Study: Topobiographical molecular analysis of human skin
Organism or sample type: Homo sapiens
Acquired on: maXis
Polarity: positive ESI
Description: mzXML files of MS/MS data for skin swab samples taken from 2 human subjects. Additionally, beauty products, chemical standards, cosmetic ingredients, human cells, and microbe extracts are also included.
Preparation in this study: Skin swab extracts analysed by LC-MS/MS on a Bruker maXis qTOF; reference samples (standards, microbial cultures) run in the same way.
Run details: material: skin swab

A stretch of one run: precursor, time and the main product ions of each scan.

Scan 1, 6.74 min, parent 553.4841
'111.1139': 57
'117.0913': 97
'117.8363': 64
'125.1305': 54
'131.0685': 88
'133.0850': 528
'134.0873': 189
'158.1059': 54
'175.0925': 54
'177.1104': 573
'178.1148': 90
'179.1207': 54
'182.1455': 66
'183.2093': 204
'189.1204': 57
'219.1215': 95
'221.1371': 149
'222.1422': 66
'239.1441': 83
'265.1658': 83
'265.2671': 57
'271.2635': 182
'272.2675': 175
'283.1747': 109
'309.1920': 137
'315.2938': 78
'327.2030': 104
'364.9689': 57
'371.2270': 999
'372.2268': 286
'377.3326': 83
'450.2872': 54
'509.2945': 62
'509.4021': 142
'510.4097': 114
'527.9982': 54

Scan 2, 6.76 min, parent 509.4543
'111.1159': 44
'113.1286': 44
'127.1468': 42
'132.0741': 44
'133.0858': 646
'134.0911': 73
'149.0982': 53
'177.1123': 332
'178.1157': 66
'183.2115': 112
'195.1216': 73
'221.1389': 175
'227.2345': 83
'235.1557': 57
'237.1354': 44
'239.1540': 97
'240.1493': 48
'269.1670': 48
'271.2597': 200
'272.2714': 48
'283.1740': 211
'284.1754': 90
'307.1588': 46
'315.2871': 193
'316.2917': 48
'317.2902': 44
'327.2010': 999
'328.2016': 193
'348.2545': 46
'353.2781': 50
'377.3196': 72
'382.1366': 48
'404.3430': 44
'421.3520': 73
'465.3863': 61
'473.3140': 57

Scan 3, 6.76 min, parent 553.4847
'105.0704': 77
'111.1171': 82
'121.0674': 68
'127.1482': 118
'133.0851': 999
'134.0901': 127
'135.0981': 194
'161.1184': 136
'164.9966': 68
'177.1126': 551
'179.1313': 68
'183.2109': 233
'184.2174': 68
'195.1223': 124
'207.1067': 80
'221.1378': 312
'227.2378': 165
'239.1543': 174
'251.1318': 82
'265.1602': 77
'271.2631': 333
'283.1740': 162
'292.1884': 68
'309.1937': 97
'315.2113': 68
'315.2909': 118
'316.2958': 121
'325.2978': 71
'327.2006': 127
'364.1944': 77
'371.2277': 964
'372.2299': 209
'421.3474': 85
'465.3775': 112
'545.9003': 80
'551.3728': 82

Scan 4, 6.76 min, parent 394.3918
'133.0860': 138
'151.0973': 44
'177.1110': 95
'195.1227': 999
'196.1265': 74
'377.3264': 491
'378.3290': 184

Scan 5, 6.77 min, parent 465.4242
'113.0895': 41
'113.1318': 54
'127.1442': 76
'131.0744': 43
'133.0856': 609
'134.0884': 43
'141.1628': 41
'177.1125': 264
'183.2103': 133
'184.0555': 46
'195.1223': 101
'221.1367': 93
'239.1482': 73
'271.2679': 109
'272.2550': 43
'283.1751': 999
'284.1782': 193
'285.1781': 57
'315.2853': 74
'348.2475': 46
'382.7548': 49
'463.3003': 46

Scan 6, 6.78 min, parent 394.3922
'133.0855': 185
'151.0965': 48
'177.1113': 172
'195.1226': 999
'196.1248': 133
'377.3264': 667
'378.3273': 192

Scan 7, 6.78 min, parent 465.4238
'113.1318': 43
'133.0846': 570
'134.0888': 55
'141.1663': 47
'177.1111': 412
'178.1155': 75
'183.2096': 85
'195.0611': 42
'195.1228': 120
'221.1366': 45
'239.1479': 186
'271.2634': 95
'283.1742': 999
'284.1821': 175
'349.2202': 42
'463.3068': 50

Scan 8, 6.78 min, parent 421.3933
'127.1510': 60
'133.0849': 472
'134.0903': 89
'141.1171': 42
'144.0764': 62
'151.0973': 116
'177.1125': 201
'183.2109': 60
'221.1375': 59
'239.1501': 999
'240.1506': 78
'241.1548': 51
'259.1598': 59
'271.2646': 59
'272.2746': 47
'315.2928': 45
'387.2683': 44

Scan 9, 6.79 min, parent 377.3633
'125.1353': 63
'127.1624': 47
'133.0850': 351
'141.1637': 62
'151.0948': 82
'177.1114': 168
'195.1231': 999
'196.1278': 75
'247.1119': 43
'297.2672': 42

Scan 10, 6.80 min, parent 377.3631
'84.9419': 45
'107.0671': 43
'113.1314': 76
'127.1452': 95
'133.0861': 539
'134.0885': 54
'151.0956': 92
'177.1123': 283
'183.2113': 61
'195.1222': 999
'196.1293': 106
'271.2661': 45
'325.1939': 42
'333.2966': 42

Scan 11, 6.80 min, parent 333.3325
'95.0842': 59
'105.0327': 267
'106.0334': 59
'107.0681': 45
'113.1319': 98
'128.1532': 59
'133.0854': 239
'149.0592': 999
'150.0609': 158
'151.0966': 566
'152.0649': 53
'152.1017': 87
'208.1380': 65
'222.1219': 56
'279.2774': 53
'300.1848': 82
'309.1763': 70
'313.2483': 59
'330.7676': 56
'331.2161': 113

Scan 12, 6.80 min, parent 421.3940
'133.0847': 463
'134.0912': 61
'151.0943': 111
'177.1131': 139
'183.2113': 87
'184.2202': 43
'185.0783': 82
'195.1232': 72
'221.1393': 52
'239.1488': 999
'240.1520': 176
'259.1557': 56
'273.1041': 45
'312.1408': 81
'337.1074': 74
'365.1333': 59
'377.3315': 48

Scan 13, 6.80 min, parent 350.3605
'107.0697': 54
'127.1469': 84
'133.0868': 175
'151.0961': 999
'152.1014': 68
'183.2155': 53
'227.2376': 42
'333.3005': 329
'334.3063': 79

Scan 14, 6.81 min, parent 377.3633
'127.1455': 58
'133.0865': 559
'151.0968': 98
'177.1143': 133
'195.1231': 999
'196.1295': 95
'329.1175': 40
'333.2966': 40
'375.2965': 49

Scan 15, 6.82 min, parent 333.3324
'102.8943': 53
'105.0353': 381
'106.0337': 64
'125.0972': 64
'127.1471': 64
'133.0851': 256
'134.0893': 81
'143.0838': 64
'149.0599': 999
'149.1323': 56
'150.0605': 83
'151.0967': 565
'152.0995': 120
'164.0761': 61
'179.1448': 61
'184.2122': 61
'214.0278': 53
'219.1717': 53
'230.0316': 61

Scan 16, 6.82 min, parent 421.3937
'111.0795': 75
'113.1298': 140
'119.0850': 65
'123.1171': 72
'127.1469': 62
'131.0686': 75
'133.0854': 740
'134.0957': 68
'145.1004': 68
'151.0947': 184
'177.1118': 380
'182.0866': 68
'183.2098': 177
'185.0578': 72
'185.0806': 62
'191.1822': 84
'195.1236': 165
'205.0833': 65
'205.1715': 78
'239.1490': 999
'239.1853': 72
'240.1525': 118
'257.2305': 68
'259.1544': 115
'260.1565': 81
'263.1957': 65
'271.2589': 59
'277.0097': 62
'281.1847': 59
'298.1595': 62
'300.6916': 78
'331.1621': 68
'377.3235': 65
'401.7849': 72
'403.2009': 62
'406.1846': 68

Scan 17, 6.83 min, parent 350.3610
'133.0865': 124
'151.0968': 999
'152.0989': 119
'183.2094': 53
'333.2998': 191
'334.3007': 61

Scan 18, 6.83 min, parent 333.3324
'91.0548': 60
'100.1161': 57
'105.0348': 463
'106.0384': 66
'117.0005': 63
'127.1482': 60
'133.0859': 120
'135.0960': 78
'142.1673': 72
'143.0006': 63
'149.0598': 999
'150.0663': 184
'151.0974': 659
'152.1043': 69
'164.8717': 60
'172.1129': 63
'177.1652': 66
'183.2098': 60
'193.0838': 69
'223.0713': 69
'267.1846': 66
'280.1922': 66
'288.1250': 57
'297.7135': 57
'302.0343': 57
'310.8920': 66

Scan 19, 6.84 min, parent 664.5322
'111.0754': 255
'135.1122': 222
'161.1328': 389
'164.0762': 489
'171.1310': 267
'199.1253': 289
'202.0990': 289
'252.1288': 222
'261.1902': 233
'292.1889': 233
'323.2325': 244
'325.1995': 344
'332.2268': 267
'336.1813': 233
'343.1542': 267
'347.2506': 233
'351.2151': 222
'353.0884': 233
'355.2848': 244
'365.1400': 999
'366.1375': 300
'375.2081': 222
'397.3023': 267
'398.2326': 244
'413.2111': 233
'463.2502': 244
'511.2757': 255
'539.1631': 267
'553.3729': 233
'589.3292': 233
'627.4178': 244
'660.5084': 389
'661.5170': 555
'662.3836': 289
'662.4875': 377
'662.7753': 289

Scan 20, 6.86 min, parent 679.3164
'337.1041': 538
'337.1463': 42
'338.1072': 88
'339.1329': 40
'365.1366': 999
'366.1400': 226
'677.3798': 47
'677.4766': 56

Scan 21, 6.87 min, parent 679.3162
'205.1401': 42
'337.1064': 702
'338.1084': 70
'365.1369': 999
'366.1418': 145
'367.1411': 50
'677.4802': 62

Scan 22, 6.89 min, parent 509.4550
'89.0582': 55
'117.0915': 79
'123.0752': 59
'125.1328': 79
'128.1577': 50
'133.0864': 698
'134.0889': 83
'153.0891': 59
'173.0975': 63
'177.1118': 619
'178.1202': 92
'179.1315': 57
'183.2109': 277
'205.1459': 57
'221.1392': 408
'223.2019': 63
'227.2356': 68
'239.1500': 157
'261.1033': 55
'271.2616': 168
'279.1282': 55
'283.1733': 168
'284.1765': 55
'309.1833': 83
'315.2893': 81
'317.3089': 61
'327.1151': 52
'327.2008': 999
'328.2028': 129
'329.2066': 83
'421.3436': 55
'421.4966': 57
'465.3810': 68
'485.8128': 72
'492.3788': 57
'507.3356': 70

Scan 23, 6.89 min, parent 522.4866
'133.0858': 123
'145.1227': 309
'177.1126': 169
'183.2087': 109
'217.1756': 42
'221.1412': 130
'271.2654': 58
'315.2894': 111
'327.2018': 523
'465.3792': 70
'505.4121': 50
'509.4041': 999
'510.3993': 57

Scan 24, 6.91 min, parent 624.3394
'105.0329': 294
'106.0375': 87
'107.0371': 71
'117.0692': 78
'123.0420': 61
'123.1192': 65
'163.0747': 999
'164.0817': 217
'195.9814': 68
'211.0740': 68
'219.1156': 78
'221.1174': 226
'240.1392': 65
'249.1508': 71
'273.0988': 71
'277.0690': 71
'295.1937': 68
'311.2545': 110
'312.2615': 84
'325.1928': 145
'332.1612': 65
'337.1075': 365
'369.1340': 168
'370.1367': 123
'409.2715': 78
'415.0839': 68
'429.1926': 74
'430.1817': 65
'435.3807': 65
'445.3730': 65
'521.7852': 74
'602.4760': 68
'611.5134': 71
'620.4357': 145
'621.4391': 97
'622.4018': 65

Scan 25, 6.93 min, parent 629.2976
'136.9229': 466
'141.1142': 422
'151.1126': 533
'157.0950': 488
'163.0792': 510
'164.0836': 510
'165.1320': 488
'191.1793': 444
'195.1250': 533
'206.1207': 422
'227.9644': 466
'243.2393': 577
'246.0754': 444
'246.1503': 422
'255.2385': 555
'295.1921': 466
'312.2758': 444
'315.1836': 422
'318.1336': 444
'323.2141': 466
'336.3083': 466
'337.1017': 999
'338.1075': 621
'340.1256': 422
'342.3144': 488
'360.2289': 422
'370.2636': 599
'425.3048': 510
'428.3526': 510
'456.2511': 643
'525.2604': 466
'583.4114': 444
'591.4103': 422
'605.2264': 422
'611.3066': 422
'627.3073': 643

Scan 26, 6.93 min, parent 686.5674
'125.0993': 105
'133.0881': 114
'142.0865': 92
'142.1695': 114
'171.1125': 96
'177.1085': 175
'180.0051': 114
'185.0927': 110
'193.1194': 101
'221.1369': 110
'227.1277': 92
'228.1386': 92
'251.0404': 96
'251.0845': 96
'255.1649': 92
'255.2311': 999
'256.2013': 88
'256.2357': 316
'262.1224': 101
'271.2601': 153
'299.2484': 114
'307.2111': 92
'315.2873': 105
'355.2882': 223
'356.2889': 88
'370.8185': 92
'392.7417': 136
'397.2354': 96
'492.3562': 96
'542.3385': 96
'603.3936': 92
'620.2661': 96
'635.0995': 96
'669.4190': 105
'669.4812': 350
'670.4814': 145

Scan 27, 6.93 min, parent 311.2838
'105.0369': 396
'107.1050': 396
'137.1300': 362
'141.0905': 327
'145.0188': 430
'149.0584': 999
'157.0975': 327
'163.0690': 362
'169.0150': 327
'183.9800': 379
'185.1008': 362
'203.0211': 345
'209.1546': 327
'233.1508': 327
'268.1633': 448
'276.2719': 327
'309.1302': 327

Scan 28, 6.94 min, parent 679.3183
'337.1031': 477
'338.1080': 153
'365.1348': 999
'366.1382': 224
'367.1406': 40
'677.4743': 133

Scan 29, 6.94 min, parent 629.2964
'102.0630': 442
'105.0339': 749
'123.1214': 384
'163.0734': 634
'164.0796': 423
'175.1016': 403
'187.1379': 500
'187.1569': 442
'189.1067': 384
'199.1195': 615
'204.1531': 423
'221.1362': 403
'235.0947': 384
'253.2029': 423
'255.2304': 653
'257.2399': 403
'281.1045': 403
'283.1817': 480
'296.1920': 403
'307.1450': 442
'309.1918': 480
'311.2598': 999
'326.2057': 711
'337.1037': 903
'339.1161': 423
'344.1858': 423
'357.8895': 519
'358.9434': 442
'371.2629': 461
'442.3864': 403
'446.3744': 403
'506.4538': 480
'509.2003': 442
'523.4623': 480
'592.1796': 423
'627.4130': 519

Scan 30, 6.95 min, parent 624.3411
'95.0842': 65
'105.0338': 251
'106.0339': 63
'107.1009': 63
'133.0923': 71
'144.0795': 74
'149.0567': 57
'163.0753': 999
'164.0791': 106
'177.1121': 63
'185.1009': 79
'192.1124': 63
'199.0297': 63
'221.1180': 213
'223.1631': 60
'224.0491': 63
'255.1777': 74
'255.2314': 311
'284.2701': 60
'295.6892': 65
'301.2018': 60
'312.2592': 96
'325.2656': 60
'337.1053': 399
'348.1104': 68
'369.1329': 224
'417.0832': 65
'421.2922': 60
'427.1725': 164
'427.3606': 109
'437.3576': 65
'499.1603': 60
'503.7728': 71
'581.3389': 71
'607.2507': 68
'620.4442': 76

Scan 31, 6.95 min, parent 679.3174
'337.1052': 496
'338.1100': 195
'365.1355': 999
'366.1396': 215
'367.1421': 65
'677.4794': 65

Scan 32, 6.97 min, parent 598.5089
'111.0795': 70
'123.1193': 79
'131.0669': 66
'133.0831': 379
'135.0751': 63
'145.1051': 66
'155.1029': 92
'173.1315': 63
'177.1129': 193
'195.1251': 73
'219.0892': 79
'219.1628': 76
'221.1365': 63
'227.2417': 82
'255.2322': 999
'256.2361': 164
'265.1768': 79
'279.2211': 73
'284.2635': 79
'296.1682': 66
'346.1732': 70
'361.2903': 76
'364.2061': 66
'365.1328': 76
'375.2309': 66
'387.3030': 70
'416.2667': 114
'436.0864': 70
'464.2488': 89
'506.1364': 70
'537.4099': 82
'581.4262': 364
'582.3415': 79
'582.4306': 149
'595.4792': 76
'596.3710': 66

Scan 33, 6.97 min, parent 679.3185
'337.1051': 519
'338.1089': 83
'365.1363': 999
'366.1393': 234
'367.1352': 40

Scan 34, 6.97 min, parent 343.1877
'105.0334': 311
'106.0387': 107
'163.0759': 999
'164.0787': 96

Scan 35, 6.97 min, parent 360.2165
'105.0338': 353
'163.0759': 999
'164.0785': 141
'360.2214': 57

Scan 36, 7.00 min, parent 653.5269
'124.0786': 60
'133.0860': 58
'144.0748': 66
'177.1095': 83
'333.1863': 45
'337.1061': 999
'338.1079': 344
'339.1029': 62
'365.1312': 100
'645.4402': 47

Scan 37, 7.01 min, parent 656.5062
'107.0856': 91
'133.0863': 91
'135.0450': 95
'161.1198': 87
'177.1094': 110
'242.2668': 106
'243.1557': 106
'246.8278': 87
'261.1032': 98
'282.1856': 98
'298.1696': 87
'311.2913': 132
'333.1964': 87
'337.1111': 238
'338.1074': 348
'338.2328': 95
'339.1151': 121
'349.7743': 91
'365.1330': 238
'377.2063': 95
'397.7419': 87
'405.1873': 117
'509.3619': 87
'591.1013': 91
'593.4335': 121
'599.2596': 91
'635.4557': 102
'644.9521': 197
'646.3829': 106
'647.9281': 140
'652.6660': 125
'653.4672': 844
'653.9659': 999
'654.4009': 98
'654.4629': 375
'654.9739': 140

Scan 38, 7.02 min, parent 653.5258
'337.1055': 999
'338.1084': 256
'339.1117': 41
'365.1372': 84

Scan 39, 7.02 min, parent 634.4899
'102.0650': 70
'105.0309': 67
'131.0913': 73
'143.0861': 73
'155.0955': 67
'166.0944': 70
'177.1112': 73
'236.1569': 64
'247.1090': 73
'254.1467': 76
'263.1763': 73
'267.1779': 64
'311.2319': 79
'325.1954': 91
'330.2328': 85
'337.1049': 222
'347.0912': 76
'359.2224': 67
'389.1922': 67
'402.9094': 88
'457.4924': 76
'478.2974': 64
'615.0389': 73
'619.4846': 64
'622.9265': 114
'623.4329': 120
'630.2409': 73
'631.2494': 201
'631.4497': 739
'631.9517': 999
'632.2410': 131
'632.4528': 461
'632.9545': 234

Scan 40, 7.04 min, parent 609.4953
'102.0696': 232
'106.1319': 209
'117.0915': 325
'124.0824': 596
'133.0870': 820
'144.0771': 263
'145.1043': 287
'159.1150': 186
'163.0754': 596
'165.0835': 248
'175.0938': 186
'177.1087': 449
'267.1565': 341
'298.2417': 201
'299.7200': 232
'333.1921': 279
'365.1394': 379
'369.1447': 255
'393.3489': 186
'394.2997': 225
'395.3665': 798
'396.3722': 325
'429.3712': 217
'447.3796': 225
'451.3257': 194
'495.7946': 201
'507.2896': 240
'600.9249': 403
'601.4220': 999
'601.9283': 356
'603.4112': 325
